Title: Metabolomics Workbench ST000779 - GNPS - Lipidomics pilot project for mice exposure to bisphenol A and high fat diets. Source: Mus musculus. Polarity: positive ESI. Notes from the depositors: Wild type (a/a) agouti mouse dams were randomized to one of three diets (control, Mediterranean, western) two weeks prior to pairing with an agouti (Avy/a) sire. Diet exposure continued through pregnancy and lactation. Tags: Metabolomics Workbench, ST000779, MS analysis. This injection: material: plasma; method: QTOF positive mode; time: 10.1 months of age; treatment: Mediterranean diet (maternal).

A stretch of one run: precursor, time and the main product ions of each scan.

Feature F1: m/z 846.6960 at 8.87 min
(184.0733;143)
(195.0362;391)
(786.6028;228)
(810.6003;1000)
(819.6028;79)
(846.6890;704)

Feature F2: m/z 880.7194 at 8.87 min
(184.0733;249)
(195.0361;111)
(196.0392;26)
(672.6357;26)
(786.5983;93)
(810.5987;393)
(819.5966;33)
(846.5440;33)
(846.6938;603)
(880.7145;1000)

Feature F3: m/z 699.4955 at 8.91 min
(579.5324;96)
(601.5150;109)
(608.5692;212)
(621.5808;90)
(656.6406;1000)
(699.4935;504)

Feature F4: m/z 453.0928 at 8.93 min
(217.0182;328)
(259.0654;1000)
(453.0946;208)

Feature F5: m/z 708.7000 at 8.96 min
(347.1779;64)
(441.2937;115)
(591.3950;48)
(647.4585;1000)
(647.5574;638)
(708.6978;119)

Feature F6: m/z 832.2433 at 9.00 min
(221.0846;22)
(281.0518;31)
(299.0626;37)
(355.0706;201)
(415.0373;23)
(429.0889;36)
(503.1075;35)
(577.1274;17)
(737.6202;74)
(832.2408;1000)

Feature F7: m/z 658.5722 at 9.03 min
(266.2848;43)
(284.2949;89)
(368.3896;73)
(616.6366;40)
(621.5824;146)
(623.5884;299)
(634.6485;1000)
(652.6589;999)
(658.5807;339)

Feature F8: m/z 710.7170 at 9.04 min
(264.2685;399)
(623.5850;145)
(628.6401;81)
(634.6501;133)
(646.6495;1000)
(652.6611;139)
(658.5820;108)
(664.5732;458)
(664.6609;256)
(710.7124;300)

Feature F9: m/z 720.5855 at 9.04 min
(264.2691;119)
(369.3534;840)
(579.5338;304)
(634.6448;91)
(646.6509;715)
(664.5742;287)
(710.5568;938)
(710.6374;107)
(710.7140;409)
(720.5891;1000)

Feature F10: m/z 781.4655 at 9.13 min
(587.0505;528)
(598.4868;59)
(721.4799;41)
(722.4785;75)
(746.6209;63)
(747.4973;40)
(747.6379;1000)
(781.4584;857)

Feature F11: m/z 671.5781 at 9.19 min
(341.3064;84)
(342.3091;63)
(369.3499;314)
(370.3408;74)
(635.5974;168)
(636.6002;1000)
(671.5781;496)

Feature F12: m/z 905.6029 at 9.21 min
(195.0353;74)
(711.5663;1000)
(883.6050;118)
(883.7453;200)
(905.5980;199)
